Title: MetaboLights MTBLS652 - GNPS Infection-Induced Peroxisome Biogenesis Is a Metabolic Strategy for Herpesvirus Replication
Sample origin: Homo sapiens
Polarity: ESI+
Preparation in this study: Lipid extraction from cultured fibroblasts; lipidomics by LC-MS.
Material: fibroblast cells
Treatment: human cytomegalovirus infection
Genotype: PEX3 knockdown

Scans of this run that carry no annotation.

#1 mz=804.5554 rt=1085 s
strong (>30%): 476.228 568.117 619.340 786.213
medium (5-30%): 550.234 618.642 663.186 744.252 758.167 785.289

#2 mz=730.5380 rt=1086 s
strong (>30%): 476.162 494.171
medium (5-30%): 547.151 589.331 670.221 681.884 711.506 712.812
weak (<5%): 668.514 669.305

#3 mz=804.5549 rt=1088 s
strong (>30%): 476.104 550.234 568.135 619.345 786.396
medium (5-30%): 494.211 663.423 744.165 758.186 785.427

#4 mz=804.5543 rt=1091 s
strong (>30%): 476.128 550.152 568.090 619.338 785.646 786.288
medium (5-30%): 493.942 621.196 744.185 785.066

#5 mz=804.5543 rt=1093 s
strong (>30%): 476.152 550.132 568.199 619.372 786.248
medium (5-30%): 494.259 548.893 744.185 768.073 785.265

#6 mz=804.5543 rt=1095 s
strong (>30%): 476.238 550.217 568.230 619.343 786.259
medium (5-30%): 494.066 744.217 758.185 784.917 785.445

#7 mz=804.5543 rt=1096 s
strong (>30%): 476.039 550.225 619.294 744.226 786.291
medium (5-30%): 568.353 745.120 758.291 785.141 785.761

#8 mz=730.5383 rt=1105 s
strong (>30%): 476.126 494.113
medium (5-30%): 547.321 671.114 683.597
weak (<5%): 670.416

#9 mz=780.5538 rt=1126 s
strong (>30%): 476.191 494.197 526.178 639.106 721.164
medium (5-30%): 544.195 597.204 662.177 720.292 763.191

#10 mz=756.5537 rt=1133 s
strong (>30%): 476.145 494.167 502.156 520.106
medium (5-30%): 443.060 505.583 573.404 614.308 615.126 696.296

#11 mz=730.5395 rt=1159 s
strong (>30%): 476.138 494.147
medium (5-30%): 450.208 474.111 478.155 492.218 496.133 546.767 547.393 643.044

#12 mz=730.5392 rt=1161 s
strong (>30%): 476.129 494.171
medium (5-30%): 450.205 468.250 473.991 478.149 492.160 496.020 504.458 547.227

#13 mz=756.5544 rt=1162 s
strong (>30%): 476.256 494.277 502.179 520.081
medium (5-30%): 474.068 504.340 573.168 615.337 696.504 697.171

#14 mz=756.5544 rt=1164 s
strong (>30%): 476.146 494.206 502.198 520.119
medium (5-30%): 474.082 492.059 573.368 615.210 696.214 697.114

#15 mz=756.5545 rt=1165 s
strong (>30%): 476.143 494.107 502.126 520.150
medium (5-30%): 474.040 522.118 528.343 573.218 669.006 697.068

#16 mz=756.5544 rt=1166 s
strong (>30%): 476.200 494.161 502.099 520.210
medium (5-30%): 450.178 504.218 528.115 573.190 669.227 709.917

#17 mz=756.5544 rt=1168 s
strong (>30%): 476.111 494.187 502.226 520.203
medium (5-30%): 327.243 474.137 492.313 522.210 549.138 573.153

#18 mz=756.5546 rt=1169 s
strong (>30%): 476.172 494.133 502.127 520.351
medium (5-30%): 473.794 504.275 519.751 528.289 573.298 615.289

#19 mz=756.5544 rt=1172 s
strong (>30%): 476.168 494.202 502.185 520.082
medium (5-30%): 468.082 492.341 504.175 528.265 573.207 697.118

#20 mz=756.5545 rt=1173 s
strong (>30%): 476.171 494.077 502.125 520.242 573.450
medium (5-30%): 450.153 473.977 504.119 528.318 697.107

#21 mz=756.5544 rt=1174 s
strong (>30%): 476.178 494.163 502.013 520.150
medium (5-30%): 502.520 504.155 522.361 614.278 615.238 697.012

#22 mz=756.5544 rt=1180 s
strong (>30%): 474.327 476.291 494.230 502.249 520.120 573.329
medium (5-30%): 450.384 492.112 504.046 697.386

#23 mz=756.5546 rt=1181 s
strong (>30%): 476.221 494.262 502.093 520.291 573.347
medium (5-30%): 474.163 491.895 504.437 522.046 528.256

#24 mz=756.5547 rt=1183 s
strong (>30%): 476.254 494.099 502.231 520.109
medium (5-30%): 450.353 492.232 504.221 573.303 615.461 697.292

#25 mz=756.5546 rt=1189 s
strong (>30%): 474.014 476.170 494.179 502.144 520.108
medium (5-30%): 478.148 500.365 522.107 615.850 642.379

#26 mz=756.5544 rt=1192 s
strong (>30%): 476.186 494.078 502.208 504.259 520.071
medium (5-30%): 474.193 478.169 492.150 573.257 615.212

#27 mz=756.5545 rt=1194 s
strong (>30%): 476.096 494.114 502.132 520.174 615.080
medium (5-30%): 468.093 474.268 504.243 522.195 573.086

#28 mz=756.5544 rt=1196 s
strong (>30%): 476.192 478.212 500.052 502.131 504.146 520.037 522.089 573.215 615.257
medium (5-30%): 494.268

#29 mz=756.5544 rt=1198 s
strong (>30%): 474.039 476.118 494.278 496.088 502.281 520.062 615.231 622.417
medium (5-30%): 504.450 522.251

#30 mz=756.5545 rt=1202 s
strong (>30%): 474.167 478.173 496.444 500.167 502.191 504.325 615.161 696.854
medium (5-30%): 573.191 737.831

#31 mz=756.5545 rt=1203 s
strong (>30%): 474.172 476.209 478.163 492.155 494.079 495.879 502.270 504.077 520.289 615.331

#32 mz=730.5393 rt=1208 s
strong (>30%): 680.565
medium (5-30%): 236.978 474.352 478.102 496.214
weak (<5%): 492.063 589.329 681.134

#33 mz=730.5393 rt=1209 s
strong (>30%): 680.623
medium (5-30%): 236.988 474.157 478.095 492.042 496.217 589.281
weak (<5%): 476.240

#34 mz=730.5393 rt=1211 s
strong (>30%): 680.628
medium (5-30%): 236.985 474.162 478.297 492.034 496.254

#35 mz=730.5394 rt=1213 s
strong (>30%): 680.607
medium (5-30%): 236.956 474.255 478.325 492.101 496.220 589.306

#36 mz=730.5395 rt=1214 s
strong (>30%): 680.687
medium (5-30%): 236.942 474.101 478.162 492.072 496.073 589.288 680.014

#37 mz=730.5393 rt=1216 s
strong (>30%): 680.639
medium (5-30%): 236.950 474.199 478.161 492.125 496.152 589.337
weak (<5%): 547.357

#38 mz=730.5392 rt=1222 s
strong (>30%): 680.627
medium (5-30%): 236.951 474.172 478.261 492.033 496.042 589.359

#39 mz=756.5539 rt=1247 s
strong (>30%): 474.214 478.076 500.171 522.345 615.010 696.207 697.094
medium (5-30%): 518.000 615.655 669.288

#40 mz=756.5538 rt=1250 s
strong (>30%): 474.022 496.271 500.243 573.402 696.156 697.058 697.685
medium (5-30%): 478.342 504.025 518.042

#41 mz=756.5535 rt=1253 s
strong (>30%): 696.137 697.223
medium (5-30%): 478.297 491.879 496.283 572.458 573.420 608.672 615.183
weak (<5%): 504.229

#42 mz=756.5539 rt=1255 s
strong (>30%): 615.171 696.942
medium (5-30%): 474.208 478.227 500.201 523.376 695.830 697.609

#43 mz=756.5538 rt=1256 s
strong (>30%): 697.171
medium (5-30%): 478.310 496.060 500.317 522.104 573.396 615.443 696.180

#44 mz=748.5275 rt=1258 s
strong (>30%): 390.106
medium (5-30%): 292.174 359.105 388.120 730.179

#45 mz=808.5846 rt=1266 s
strong (>30%): 504.237 522.265 526.159 544.232
medium (5-30%): 478.280 528.274 551.835 625.080 667.318 749.400

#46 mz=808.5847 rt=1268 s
strong (>30%): 504.252 522.169 526.238 544.307 625.080
medium (5-30%): 496.309 551.466 570.370 666.855 667.382

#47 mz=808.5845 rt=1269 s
strong (>30%): 504.249 521.786 522.304 526.129 544.266 570.137 667.343
medium (5-30%): 478.274 551.945 623.221

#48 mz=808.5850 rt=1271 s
strong (>30%): 504.234 522.254 526.103 544.265
medium (5-30%): 478.379 480.082 552.239 570.256 667.126 710.561

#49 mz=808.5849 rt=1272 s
strong (>30%): 504.198 522.275 526.239 544.097 625.049 667.290
medium (5-30%): 496.408 502.327 552.244 570.153

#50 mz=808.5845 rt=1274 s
strong (>30%): 478.170 504.166 522.132 526.106 544.142
medium (5-30%): 480.112 552.147 570.229 625.446 667.481

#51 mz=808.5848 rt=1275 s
strong (>30%): 504.261 522.210 526.158
medium (5-30%): 339.167 478.261 514.019 544.042 570.372 625.381 667.112

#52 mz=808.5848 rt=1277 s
strong (>30%): 504.217 522.139 526.259
medium (5-30%): 339.195 478.207 495.946 544.293 552.316 570.220 625.333

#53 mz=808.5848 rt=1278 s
strong (>30%): 522.178 526.208 570.004
medium (5-30%): 478.264 504.256 543.861 552.221 625.146 667.175 690.797

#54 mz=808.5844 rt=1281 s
strong (>30%): 504.190 522.305 526.133 570.275
medium (5-30%): 478.308 544.266 552.162 625.160 667.506 772.650

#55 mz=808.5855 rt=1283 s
strong (>30%): 504.332 522.370 526.238
medium (5-30%): 478.182 503.784 521.810 544.195 570.237 625.335 667.109

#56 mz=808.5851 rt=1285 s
strong (>30%): 477.951 504.192 522.216 526.178
medium (5-30%): 496.123 544.228 552.592 570.112 625.358 689.977

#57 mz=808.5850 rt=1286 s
strong (>30%): 504.255 522.437 526.181
medium (5-30%): 478.142 496.060 521.921 544.098 552.333 570.044 625.041

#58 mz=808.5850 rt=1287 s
strong (>30%): 504.170 522.311 526.059 544.170
medium (5-30%): 478.158 552.102 570.261 625.409 667.341 690.986

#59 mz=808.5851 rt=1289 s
strong (>30%): 478.175 504.188 522.249 526.208
medium (5-30%): 496.153 544.142 552.120 570.085 667.439 690.321

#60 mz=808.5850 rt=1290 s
strong (>30%): 504.204 526.211 552.256
medium (5-30%): 478.184 521.817 522.337 544.163 625.464 690.146 691.087
